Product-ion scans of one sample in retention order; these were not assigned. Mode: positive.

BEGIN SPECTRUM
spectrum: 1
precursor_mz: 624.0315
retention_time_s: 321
mz         I(rel)
393.9704   0.03
413.9756   0.02
415.9712   0.02
455.9853   0.03
475.9926   0.03
477.9883   0.05
540.0047   0.13
558.0148   0.04
622.0289   1.00
624.0308   0.02
END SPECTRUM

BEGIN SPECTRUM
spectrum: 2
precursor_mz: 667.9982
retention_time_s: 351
mz         I(rel)
120.0815   0.10
185.1278   0.11
385.8848   0.11
394.9811   0.10
410.4617   0.11
442.9428   0.09
479.9514   0.10
497.1161   0.12
622.0262   1.00
623.0352   0.22
END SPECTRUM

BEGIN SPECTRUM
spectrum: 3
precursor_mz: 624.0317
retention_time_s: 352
mz         I(rel)
393.9696   0.04
413.9763   0.03
415.9725   0.02
455.9855   0.03
475.9918   0.03
477.9887   0.05
540.0051   0.14
558.0150   0.04
622.0291   1.00
624.0316   0.02
END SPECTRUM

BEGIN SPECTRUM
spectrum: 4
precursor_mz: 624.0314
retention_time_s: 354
mz         I(rel)
393.9698   0.04
413.9755   0.02
455.9873   0.03
475.9919   0.03
477.9871   0.05
540.0048   0.13
541.0066   0.02
558.0152   0.04
622.0289   1.00
624.0320   0.02
END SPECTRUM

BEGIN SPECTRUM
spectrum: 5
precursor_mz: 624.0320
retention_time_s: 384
mz         I(rel)
331.9528   0.02
393.9693   0.03
413.9749   0.02
455.9865   0.03
475.9923   0.03
477.9881   0.05
540.0048   0.12
558.0145   0.05
622.0287   1.00
624.0312   0.02
END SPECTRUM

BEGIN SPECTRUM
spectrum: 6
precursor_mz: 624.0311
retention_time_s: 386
mz         I(rel)
393.9684   0.03
413.9763   0.02
415.9715   0.02
455.9862   0.03
475.9921   0.03
477.9869   0.06
540.0044   0.13
558.0152   0.04
622.0283   1.00
624.0331   0.02
END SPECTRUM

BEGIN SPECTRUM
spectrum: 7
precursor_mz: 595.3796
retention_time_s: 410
mz         I(rel)
154.0781   0.13
191.9345   0.13
247.0292   0.11
301.1304   0.20
302.0406   0.13
321.2042   0.12
363.1379   0.13
438.8985   0.13
440.8537   0.11
595.3779   1.00
END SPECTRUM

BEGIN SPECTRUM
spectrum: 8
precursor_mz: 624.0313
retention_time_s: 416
mz         I(rel)
331.9524   0.02
393.9699   0.03
413.9751   0.02
455.9854   0.02
475.9910   0.03
477.9883   0.04
540.0048   0.12
558.0146   0.03
622.0285   1.00
624.0336   0.02
END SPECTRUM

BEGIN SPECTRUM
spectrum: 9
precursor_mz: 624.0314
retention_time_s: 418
mz         I(rel)
393.9696   0.04
413.9750   0.02
415.9722   0.02
455.9863   0.03
475.9908   0.03
477.9878   0.05
540.0044   0.13
558.0148   0.05
622.0285   1.00
624.0317   0.02
END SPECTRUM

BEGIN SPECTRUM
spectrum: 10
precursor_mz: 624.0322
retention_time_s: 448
mz         I(rel)
393.9690   0.04
415.9720   0.02
455.9859   0.03
475.9928   0.03
477.9875   0.06
540.0046   0.13
558.0142   0.04
622.0285   1.00
624.0313   0.03
END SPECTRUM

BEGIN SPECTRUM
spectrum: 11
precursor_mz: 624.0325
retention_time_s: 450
mz         I(rel)
393.9696   0.04
413.9760   0.02
415.9724   0.03
455.9857   0.03
475.9930   0.03
477.9881   0.06
540.0053   0.12
558.0153   0.04
622.0287   1.00
624.0312   0.02
END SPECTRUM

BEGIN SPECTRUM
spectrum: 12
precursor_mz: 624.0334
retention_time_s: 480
mz         I(rel)
393.9696   0.04
413.9749   0.03
415.9707   0.03
455.9869   0.04
475.9923   0.03
477.9884   0.06
540.0048   0.13
558.0143   0.04
622.0287   1.00
624.0316   0.03
END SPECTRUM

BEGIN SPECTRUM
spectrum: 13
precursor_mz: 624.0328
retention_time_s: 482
mz         I(rel)
393.9698   0.04
413.9755   0.02
415.9719   0.02
455.9864   0.03
475.9924   0.03
477.9877   0.05
540.0049   0.13
558.0161   0.04
622.0282   1.00
624.0314   0.03
END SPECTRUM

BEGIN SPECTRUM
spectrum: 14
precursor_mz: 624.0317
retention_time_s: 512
mz         I(rel)
331.9539   0.02
393.9694   0.04
413.9755   0.02
455.9849   0.03
475.9922   0.03
477.9882   0.05
540.0049   0.13
558.0148   0.05
622.0285   1.00
624.0311   0.03
END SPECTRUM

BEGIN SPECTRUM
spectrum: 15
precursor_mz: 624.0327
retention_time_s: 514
mz         I(rel)
393.9681   0.04
413.9756   0.02
415.9711   0.02
455.9854   0.04
475.9930   0.04
477.9867   0.05
540.0046   0.14
558.0161   0.05
622.0286   1.00
624.0323   0.03
END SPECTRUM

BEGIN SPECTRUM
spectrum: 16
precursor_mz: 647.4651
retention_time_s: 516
mz         I(rel)
214.0272   0.10
232.0882   0.10
235.8981   0.11
269.2032   0.14
322.8952   0.10
362.3242   0.11
411.8042   0.10
427.9947   0.11
487.2211   0.10
647.4665   1.00
END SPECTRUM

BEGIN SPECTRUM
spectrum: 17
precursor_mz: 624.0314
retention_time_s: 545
mz         I(rel)
393.9689   0.03
413.9758   0.02
455.9862   0.03
475.9914   0.03
477.9871   0.05
540.0042   0.13
558.0150   0.04
622.0283   1.00
624.0320   0.03
END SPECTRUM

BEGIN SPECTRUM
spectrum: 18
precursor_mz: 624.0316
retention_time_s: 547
mz         I(rel)
393.9686   0.03
413.9745   0.02
415.9713   0.02
455.9859   0.02
475.9912   0.03
477.9879   0.05
540.0039   0.13
558.0145   0.05
622.0281   1.00
624.0323   0.02
END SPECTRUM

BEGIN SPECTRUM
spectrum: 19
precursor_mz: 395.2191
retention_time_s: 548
mz         I(rel)
156.9771   0.82
157.0145   0.60
158.9946   0.74
167.0355   0.54
170.9943   0.91
173.0099   0.62
174.9892   0.79
184.9844   0.96
189.0048   0.81
313.1658   1.00
END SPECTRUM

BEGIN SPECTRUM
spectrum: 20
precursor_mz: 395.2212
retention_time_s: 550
mz         I(rel)
128.9597   0.45
158.9944   0.75
170.9941   0.76
173.0089   0.82
174.9880   0.92
181.0503   0.59
184.9848   1.00
185.0098   0.58
189.0032   0.61
313.1662   0.48
END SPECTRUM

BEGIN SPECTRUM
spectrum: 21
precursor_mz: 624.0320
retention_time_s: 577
mz         I(rel)
393.9694   0.03
413.9754   0.02
415.9704   0.02
455.9872   0.03
475.9917   0.04
477.9885   0.06
540.0048   0.13
558.0153   0.05
622.0284   1.00
624.0329   0.02
END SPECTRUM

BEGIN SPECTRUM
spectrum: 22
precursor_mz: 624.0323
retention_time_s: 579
mz         I(rel)
331.9526   0.03
351.9592   0.02
393.9686   0.04
455.9861   0.02
475.9934   0.04
477.9879   0.06
540.0036   0.13
558.0145   0.04
622.0285   1.00
624.0320   0.03
END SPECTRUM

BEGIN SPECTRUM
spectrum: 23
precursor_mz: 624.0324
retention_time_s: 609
mz         I(rel)
331.9531   0.03
393.9691   0.05
415.9717   0.02
455.9867   0.03
475.9921   0.04
477.9880   0.06
540.0045   0.13
558.0163   0.04
622.0285   1.00
624.0319   0.03
END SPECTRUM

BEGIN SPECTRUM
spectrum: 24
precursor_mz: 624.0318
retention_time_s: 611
mz         I(rel)
393.9696   0.03
413.9760   0.02
415.9715   0.02
455.9861   0.03
475.9920   0.02
477.9871   0.05
540.0040   0.13
558.0143   0.04
622.0286   1.00
624.0325   0.02
END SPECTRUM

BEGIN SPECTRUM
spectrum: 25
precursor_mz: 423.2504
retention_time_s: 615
mz         I(rel)
130.9990   0.51
158.9943   0.59
170.9944   0.68
173.0092   0.90
174.9883   1.00
176.9828   0.50
184.9847   0.64
187.0251   0.57
199.0004   0.47
341.1956   0.55
END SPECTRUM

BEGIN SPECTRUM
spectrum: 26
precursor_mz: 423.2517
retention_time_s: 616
mz         I(rel)
156.9780   0.68
158.9948   0.89
170.9948   0.67
173.0092   1.00
174.9891   0.72
184.9835   0.93
185.0089   0.70
189.0046   0.63
198.9991   0.62
199.0255   0.55
END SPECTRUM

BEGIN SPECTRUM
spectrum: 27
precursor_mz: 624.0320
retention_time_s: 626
mz         I(rel)
331.9526   0.03
393.9688   0.04
455.9870   0.03
475.9925   0.04
477.9886   0.06
540.0051   0.11
541.0061   0.03
558.0141   0.04
622.0288   1.00
624.0317   0.03
END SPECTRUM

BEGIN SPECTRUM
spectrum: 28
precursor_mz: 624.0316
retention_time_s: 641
mz         I(rel)
331.9531   0.03
393.9693   0.04
413.9763   0.03
455.9869   0.03
475.9930   0.04
477.9887   0.06
540.0056   0.14
558.0146   0.04
622.0283   1.00
624.0319   0.03
END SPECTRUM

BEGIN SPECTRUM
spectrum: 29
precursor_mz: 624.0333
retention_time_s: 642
mz         I(rel)
393.9695   0.05
413.9756   0.03
415.9716   0.03
455.9850   0.04
475.9934   0.04
477.9889   0.06
540.0046   0.14
541.0060   0.03
558.0154   0.06
622.0286   1.00
END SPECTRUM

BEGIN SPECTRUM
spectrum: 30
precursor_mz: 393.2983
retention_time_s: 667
mz         I(rel)
134.0930   0.94
149.0242   0.86
158.9949   0.83
167.0353   0.77
170.9899   1.00
179.0449   0.75
181.0506   0.63
189.0109   0.84
283.2961   0.64
346.1930   0.63
END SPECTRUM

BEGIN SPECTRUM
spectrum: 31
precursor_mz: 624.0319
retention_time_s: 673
mz         I(rel)
393.9695   0.04
413.9769   0.03
415.9730   0.02
455.9857   0.03
475.9918   0.04
477.9888   0.07
540.0042   0.15
558.0168   0.06
622.0283   1.00
624.0346   0.03
END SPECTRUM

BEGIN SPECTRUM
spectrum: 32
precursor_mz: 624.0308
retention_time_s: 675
mz         I(rel)
393.9697   0.04
413.9761   0.02
415.9709   0.02
455.9858   0.03
475.9926   0.04
477.9876   0.05
540.0044   0.17
558.0153   0.05
622.0286   1.00
624.0326   0.02
END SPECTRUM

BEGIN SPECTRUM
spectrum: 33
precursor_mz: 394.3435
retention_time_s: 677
mz         I(rel)
130.9983   0.15
150.0257   0.18
173.0103   0.25
185.0047   0.16
189.0029   0.17
305.2485   0.17
313.1530   0.16
322.2498   0.30
331.1799   0.13
394.3461   1.00
END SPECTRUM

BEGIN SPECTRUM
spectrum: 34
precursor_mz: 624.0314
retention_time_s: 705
mz         I(rel)
393.9700   0.04
415.9705   0.02
455.9882   0.03
475.9929   0.03
477.9876   0.06
540.0046   0.13
558.0155   0.04
622.0282   1.00
624.0325   0.03
END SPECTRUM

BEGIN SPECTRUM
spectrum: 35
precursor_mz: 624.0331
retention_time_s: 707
mz         I(rel)
331.9511   0.03
393.9696   0.05
455.9858   0.03
475.9929   0.03
477.9878   0.07
540.0033   0.17
541.0068   0.02
558.0156   0.05
622.0288   1.00
624.0327   0.02
END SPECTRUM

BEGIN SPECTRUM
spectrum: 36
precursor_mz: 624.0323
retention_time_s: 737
mz         I(rel)
331.9529   0.02
393.9705   0.05
413.9746   0.03
455.9877   0.03
475.9912   0.04
477.9874   0.05
540.0048   0.13
558.0165   0.05
622.0284   1.00
624.0322   0.03
END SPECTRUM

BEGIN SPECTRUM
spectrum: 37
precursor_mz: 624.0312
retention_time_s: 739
mz         I(rel)
331.9528   0.02
393.9693   0.03
413.9756   0.03
455.9855   0.04
475.9929   0.04
477.9876   0.05
540.0046   0.12
558.0142   0.05
622.0275   1.00
624.0309   0.03
END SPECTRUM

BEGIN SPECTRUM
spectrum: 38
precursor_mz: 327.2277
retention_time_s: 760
mz         I(rel)
127.9725   0.14
187.2227   0.14
192.8692   0.16
215.8893   0.18
230.8625   0.15
230.8831   0.19
235.9023   0.17
253.9090   0.17
259.1621   0.16
327.2274   1.00
END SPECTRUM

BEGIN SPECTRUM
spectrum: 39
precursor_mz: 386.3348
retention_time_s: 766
mz         I(rel)
116.9675   0.10
128.1005   0.09
135.1143   0.08
177.0040   0.08
196.0309   0.09
230.1558   0.13
273.2276   0.09
312.1501   0.10
338.3368   0.10
386.3348   1.00
END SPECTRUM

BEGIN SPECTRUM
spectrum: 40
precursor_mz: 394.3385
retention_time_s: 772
mz         I(rel)
105.0733   0.07
134.0953   0.21
184.9838   0.06
251.1719   0.06
303.2453   0.07
312.2098   0.06
323.2443   0.10
347.1928   0.06
392.3773   0.14
394.3366   1.00
END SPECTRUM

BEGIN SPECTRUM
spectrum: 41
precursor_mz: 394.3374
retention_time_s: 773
mz         I(rel)
134.0925   0.15
139.9934   0.08
158.9615   0.07
166.0280   0.09
199.0283   0.07
207.0492   0.09
226.0607   0.07
320.3221   0.07
379.2681   0.07
394.3361   1.00
END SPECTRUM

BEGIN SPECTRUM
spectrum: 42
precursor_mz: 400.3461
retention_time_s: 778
mz         I(rel)
120.9607   0.06
131.9707   0.08
146.1028   0.06
174.1806   0.08
184.8835   0.06
213.2673   0.07
283.2432   0.06
301.2991   0.07
385.3226   0.07
400.3476   1.00
END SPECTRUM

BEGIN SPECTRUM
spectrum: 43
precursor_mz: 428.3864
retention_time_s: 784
mz         I(rel)
165.0872   0.09
176.9838   0.09
189.0072   0.08
202.0185   0.08
219.1726   0.08
285.0950   0.10
299.2417   0.08
339.2079   0.10
386.2009   0.10
428.3863   1.00
END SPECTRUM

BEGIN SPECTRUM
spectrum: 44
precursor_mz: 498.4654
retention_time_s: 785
mz         I(rel)
109.8722   0.13
124.0807   0.11
175.1244   0.12
216.1754   0.10
284.8075   0.17
291.2666   0.10
294.9624   0.11
427.3072   0.11
495.3401   0.12
498.4654   1.00
END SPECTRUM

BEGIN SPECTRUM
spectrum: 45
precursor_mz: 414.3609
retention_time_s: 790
mz         I(rel)
79.9037    0.07
158.0052   0.06
248.1591   0.07
286.0228   0.06
301.3193   0.07
320.1719   0.07
342.0552   0.08
373.2984   0.07
412.3630   0.06
414.3622   1.00
END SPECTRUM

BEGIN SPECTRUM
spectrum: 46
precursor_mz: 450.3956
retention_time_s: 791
mz         I(rel)
107.0833   0.10
134.0928   0.13
158.9635   0.09
190.1498   0.10
225.0778   0.09
237.9271   0.09
305.0917   0.09
317.2122   0.10
349.2166   0.09
450.3954   1.00
END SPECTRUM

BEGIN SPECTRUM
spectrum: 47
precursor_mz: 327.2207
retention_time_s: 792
mz         I(rel)
149.0994   0.14
158.9550   0.14
165.1067   0.19
193.8682   0.11
220.8616   0.14
233.8820   0.11
256.8797   0.15
281.1101   0.13
284.1935   0.11
327.2221   1.00
END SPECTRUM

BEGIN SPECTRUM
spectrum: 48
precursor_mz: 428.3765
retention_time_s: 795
mz         I(rel)
109.1024   0.07
162.9023   0.08
170.9945   0.08
181.0437   0.07
219.0817   0.09
293.2041   0.08
314.2421   0.08
422.0263   0.08
426.3599   0.11
428.3786   1.00
END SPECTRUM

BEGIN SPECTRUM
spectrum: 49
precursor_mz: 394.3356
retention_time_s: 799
mz         I(rel)
91.0112    0.11
119.0506   0.10
133.0972   0.10
134.0915   0.19
147.9123   0.09
285.8207   0.10
322.2458   0.20
335.1747   0.11
392.1958   0.11
394.3348   1.00
END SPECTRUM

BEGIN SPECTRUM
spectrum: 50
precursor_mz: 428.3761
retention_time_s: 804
mz         I(rel)
114.0252   0.03
156.9969   0.03
190.8918   0.03
213.0370   0.03
233.1736   0.03
235.2330   0.03
237.9756   0.03
256.1309   0.03
295.1636   0.03
428.3764   1.00
END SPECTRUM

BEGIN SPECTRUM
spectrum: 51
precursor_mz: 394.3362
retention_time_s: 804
mz         I(rel)
134.0942   0.12
158.9596   0.22
159.1110   0.09
184.9772   0.09
212.0373   0.12
212.1502   0.13
279.1620   0.09
281.1116   0.14
323.2515   0.10
394.3342   1.00
END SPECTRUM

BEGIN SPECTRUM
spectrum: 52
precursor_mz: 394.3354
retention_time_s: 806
mz         I(rel)
126.9795   0.12
134.0918   0.25
158.9588   0.13
185.0069   0.12
198.1169   0.11
199.0777   0.12
212.1501   0.13
272.1361   0.11
323.2477   0.16
394.3338   1.00
END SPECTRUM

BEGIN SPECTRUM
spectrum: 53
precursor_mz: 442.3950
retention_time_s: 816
mz         I(rel)
98.9867    0.06
140.0623   0.10
177.0714   0.06
177.1085   0.06
215.1101   0.07
218.8403   0.06
328.2470   0.06
353.1719   0.06
399.3808   0.07
442.3962   1.00
END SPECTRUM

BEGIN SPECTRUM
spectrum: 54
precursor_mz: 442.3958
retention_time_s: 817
mz         I(rel)
136.0966   0.09
190.0587   0.09
233.9939   0.08
250.3111   0.08
252.1448   0.08
260.1615   0.10
327.2351   0.10
337.7709   0.10
440.4228   0.09
442.3936   1.00
END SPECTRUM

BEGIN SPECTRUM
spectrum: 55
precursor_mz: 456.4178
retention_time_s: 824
mz         I(rel)
325.1022   0.12
340.3257   0.13
366.0829   0.11
391.2879   0.10
432.9260   0.13
435.3654   0.09
441.4021   0.11
442.4071   0.11
453.9497   0.10
456.4163   1.00
END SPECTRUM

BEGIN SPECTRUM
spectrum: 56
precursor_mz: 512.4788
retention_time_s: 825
mz         I(rel)
149.1467   0.11
173.0975   0.14
207.1709   0.12
317.0821   0.16
327.2267   0.11
383.2506   0.11
391.1594   0.14
397.3559   0.11
509.4828   0.13
512.4805   1.00
END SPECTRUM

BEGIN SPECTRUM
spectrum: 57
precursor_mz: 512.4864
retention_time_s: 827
mz         I(rel)
57.9810    0.15
140.0674   0.14
146.9245   0.13
227.1524   0.13
273.0764   0.11
315.8665   0.13
427.1248   0.12
509.4709   0.15
510.5223   0.19
512.4821   1.00
END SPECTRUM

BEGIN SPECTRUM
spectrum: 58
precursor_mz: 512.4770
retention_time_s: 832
mz         I(rel)
159.9930   0.10
293.0152   0.11
373.2302   0.11
379.0684   0.09
419.0945   0.11
441.3190   0.10
509.4030   0.09
509.4793   0.10
510.5027   0.09
512.4758   1.00
END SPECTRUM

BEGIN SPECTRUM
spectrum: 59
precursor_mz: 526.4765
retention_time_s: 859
mz         I(rel)
245.1087   0.13
245.1709   0.13
267.1034   0.15
285.2090   0.17
319.2164   0.13
357.1232   0.12
391.1402   0.13
523.3570   0.14
524.3488   0.19
526.4756   1.00
END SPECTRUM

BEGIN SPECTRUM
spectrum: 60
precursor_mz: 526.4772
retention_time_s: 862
mz         I(rel)
158.9565   0.08
190.8938   0.11
343.1987   0.08
345.4154   0.08
350.9082   0.09
415.1564   0.08
461.2861   0.07
473.3776   0.07
497.1919   0.09
526.4757   1.00
END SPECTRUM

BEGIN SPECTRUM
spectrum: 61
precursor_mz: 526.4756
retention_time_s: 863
mz         I(rel)
109.0595   0.10
190.8950   0.13
192.0324   0.08
208.0999   0.07
208.8978   0.07
270.1493   0.08
373.0747   0.07
376.9548   0.09
523.5693   0.09
526.4755   1.00
END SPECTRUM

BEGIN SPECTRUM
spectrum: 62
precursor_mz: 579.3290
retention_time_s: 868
mz         I(rel)
158.9569   0.11
170.0346   0.11
173.1542   0.11
184.8811   0.11
197.7742   0.14
281.0328   0.11
286.9314   0.12
331.9587   0.14
577.3414   0.18
579.3306   1.00
END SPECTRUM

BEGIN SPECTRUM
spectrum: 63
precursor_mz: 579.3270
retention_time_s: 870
mz         I(rel)
158.9611   0.11
253.1286   0.08
328.2084   0.08
342.1550   0.08
426.3124   0.09
507.1889   0.08
538.3164   0.10
576.4156   0.09
577.4278   0.14
579.3274   1.00
END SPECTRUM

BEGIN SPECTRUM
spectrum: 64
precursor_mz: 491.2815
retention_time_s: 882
mz         I(rel)
158.9625   0.27
206.8326   0.14
284.8075   0.27
327.2145   0.13
344.2250   0.15
464.1148   0.14
489.2267   0.14
489.2769   0.16
489.3160   0.20
491.2796   1.00
END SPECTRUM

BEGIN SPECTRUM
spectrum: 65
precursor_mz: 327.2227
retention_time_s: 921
mz         I(rel)
115.9640   0.24
158.9623   0.36
186.2161   0.26
204.8629   0.23
210.8808   0.26
215.8864   0.21
233.8915   0.25
236.8904   0.26
243.8774   0.34
327.2222   1.00
END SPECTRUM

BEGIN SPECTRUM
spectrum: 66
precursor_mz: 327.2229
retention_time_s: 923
mz         I(rel)
124.0768   0.12
158.9663   0.17
215.8857   0.39
222.8900   0.13
230.8653   0.25
237.1385   0.12
241.0450   0.15
243.8808   0.35
251.9073   0.14
327.2210   1.00
END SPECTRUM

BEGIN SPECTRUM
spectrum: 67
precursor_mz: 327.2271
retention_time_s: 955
mz         I(rel)
115.9634   0.16
158.9627   0.23
186.2185   0.17
192.8710   0.22
215.8898   0.41
235.8966   0.31
245.8794   0.15
261.8896   0.16
325.2132   0.28
327.2295   1.00
END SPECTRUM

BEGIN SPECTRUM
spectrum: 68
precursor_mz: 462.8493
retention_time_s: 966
mz         I(rel)
130.1587   0.10
137.1301   0.10
158.9632   1.00
187.0208   0.10
190.8990   0.13
259.1234   0.09
294.9353   0.16
327.2266   0.09
355.1977   0.09
461.2823   0.16
END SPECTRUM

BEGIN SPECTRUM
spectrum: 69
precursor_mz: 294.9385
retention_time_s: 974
mz         I(rel)
90.9738    0.21
107.0612   0.18
117.9559   0.27
148.0838   0.32
158.9621   0.76
172.0863   1.00
213.1113   0.62
237.1092   0.21
254.1390   0.70
255.1447   0.20
END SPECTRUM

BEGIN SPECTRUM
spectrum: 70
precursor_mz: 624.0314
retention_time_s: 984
mz         I(rel)
331.9533   0.03
393.9701   0.04
415.9710   0.03
455.9868   0.03
475.9937   0.04
477.9879   0.05
540.0048   0.13
541.0074   0.03
558.0149   0.05
622.0286   1.00
END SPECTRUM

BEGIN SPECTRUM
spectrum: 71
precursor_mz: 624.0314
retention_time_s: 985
mz         I(rel)
393.9703   0.03
415.9694   0.03
455.9865   0.03
475.9926   0.03
477.9886   0.05
540.0046   0.12
541.0073   0.02
558.0154   0.04
622.0286   1.00
624.0321   0.03
END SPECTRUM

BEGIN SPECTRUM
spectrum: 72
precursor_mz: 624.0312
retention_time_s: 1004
mz         I(rel)
393.9685   0.03
413.9747   0.02
415.9707   0.02
455.9850   0.03
475.9909   0.03
477.9872   0.05
540.0038   0.11
558.0142   0.04
622.0285   1.00
624.0298   0.02
END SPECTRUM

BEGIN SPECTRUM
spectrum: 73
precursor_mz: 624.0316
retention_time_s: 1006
mz         I(rel)
393.9686   0.03
455.9853   0.02
475.9913   0.03
477.9868   0.05
540.0040   0.11
558.0138   0.04
622.0281   1.00
624.0319   0.03
END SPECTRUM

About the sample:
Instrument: maXis
This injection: run type: blank; method: organic extract, maXis
Dataset: Human dataset
